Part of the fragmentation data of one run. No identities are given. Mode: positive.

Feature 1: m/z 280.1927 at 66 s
120.059[0.03] / 123.130[0.02] / 148.067[0.03]
153.019[0.11] / 154.013[0.03] / 180.049[1.00]
181.096[0.05] / 182.041[0.13] / 230.001[0.02]
231.052[0.02] / 248.097[0.03] / 252.093[0.05]
262.131[0.02]

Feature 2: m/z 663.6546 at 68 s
495.219[0.15] / 496.176[0.07] / 551.244[0.39]
551.709[0.02] / 552.235[0.30] / 553.303[0.04]
565.396[0.02] / 601.058[0.02] / 607.305[1.00]
607.854[0.03] / 608.293[0.37] / 609.255[0.07]

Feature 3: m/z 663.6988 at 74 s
495.232[0.10] / 496.244[0.03] / 551.258[0.62]
551.889[0.03] / 552.227[0.21] / 553.209[0.05]
553.407[0.03] / 607.292[1.00] / 608.296[0.32]
609.291[0.05] / 615.967[0.04] / 616.741[0.02]
644.070[0.02] / 645.023[0.02] / 646.938[0.05]

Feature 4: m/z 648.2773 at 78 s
307.867[0.05] / 332.939[0.05] / 333.956[0.07]
334.934[0.17] / 351.878[0.06] / 361.883[0.09]
362.978[0.05] / 364.969[0.11] / 391.940[1.00]
392.879[0.29] / 414.923[0.06] / 459.061[0.08]
489.022[0.12] / 519.905[0.07] / 617.097[0.13]
629.261[0.05] / 629.872[0.06] / 630.200[0.07]

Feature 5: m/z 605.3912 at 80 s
407.780[0.09] / 408.068[0.20] / 445.948[0.25]
473.074[0.11] / 477.040[0.18] / 477.984[0.10]
486.992[0.91] / 487.976[0.29] / 495.273[0.10]
545.020[0.26] / 557.008[0.27] / 558.060[0.11]
570.003[0.13] / 574.046[0.09] / 586.125[0.15]
587.027[1.00] / 588.013[0.85] / 589.036[0.15]

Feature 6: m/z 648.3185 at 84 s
311.924[0.08] / 320.045[0.07] / 333.958[0.10]
334.924[0.13] / 335.983[0.08] / 360.979[0.10]
361.930[0.13] / 364.966[0.16] / 390.040[0.09]
391.922[1.00] / 392.925[0.32] / 441.107[0.07]
488.980[0.19] / 519.722[0.06] / 519.972[0.08]
520.929[0.06] / 617.075[0.11] / 630.833[0.06]

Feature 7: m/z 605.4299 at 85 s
408.021[0.19] / 408.996[0.11] / 447.037[0.12]
476.001[0.15] / 476.898[0.22] / 484.210[0.13]
486.941[1.00] / 487.905[0.18] / 541.997[0.10]
544.980[0.17] / 546.046[0.10] / 558.148[0.17]
558.815[0.12] / 577.059[0.12] / 586.679[0.11]
587.043[0.93] / 588.086[1.00] / 589.034[0.31]

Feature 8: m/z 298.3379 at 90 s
153.026[0.02] / 180.071[0.48] / 181.066[0.04]
182.030[0.03] / 252.167[0.03] / 280.040[1.00]
281.048[0.13]

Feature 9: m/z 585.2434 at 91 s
286.941[0.04] / 320.052[0.06] / 425.989[0.13]
426.949[0.07] / 428.030[0.09] / 430.035[0.08]
456.974[1.00] / 458.007[0.43] / 459.018[0.11]
487.000[0.05] / 525.986[0.04] / 535.963[0.07]
543.541[0.06] / 553.982[0.04] / 565.013[0.04]
566.938[0.07] / 567.245[0.04] / 568.017[0.06]

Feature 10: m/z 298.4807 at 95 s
153.109[0.05] / 180.044[0.52] / 181.018[0.04]
182.062[0.03] / 279.025[0.03] / 279.243[0.04]
280.071[1.00] / 281.094[0.16]

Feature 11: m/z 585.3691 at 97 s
425.955[0.09] / 427.050[0.07] / 428.065[0.04]
430.011[0.05] / 431.058[0.03] / 456.968[1.00]
457.964[0.37] / 458.969[0.16] / 485.995[0.06]
523.962[0.03] / 536.011[0.10] / 537.008[0.03]
537.915[0.04] / 553.966[0.06] / 555.225[0.03]
566.977[0.08] / 568.059[0.04] / 569.116[0.03]

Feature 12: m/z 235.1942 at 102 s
119.108[0.20] / 127.085[0.20] / 131.081[0.09]
135.131[0.22] / 159.132[0.13] / 160.105[0.23]
164.959[0.10] / 173.003[0.26] / 175.070[0.13]
176.073[0.13] / 189.069[1.00] / 189.967[0.17]
191.100[0.24] / 194.116[0.16] / 202.961[0.11]
204.035[0.27] / 206.021[0.11] / 217.044[0.58]

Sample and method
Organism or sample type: Fungi
Mass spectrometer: amaZon X
Preparation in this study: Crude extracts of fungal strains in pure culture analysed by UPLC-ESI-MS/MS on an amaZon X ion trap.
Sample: method: UPLC-ESI-MS/MS, amaZon X; material: crude extract of pure fungal culture; setting: root endosphere isolate
Dataset: Metabolomics-based chemotaxonomy of root endophytic fungi - UPLC-ESI-MS/MS dataset
Tags: Endophytes, Fungi
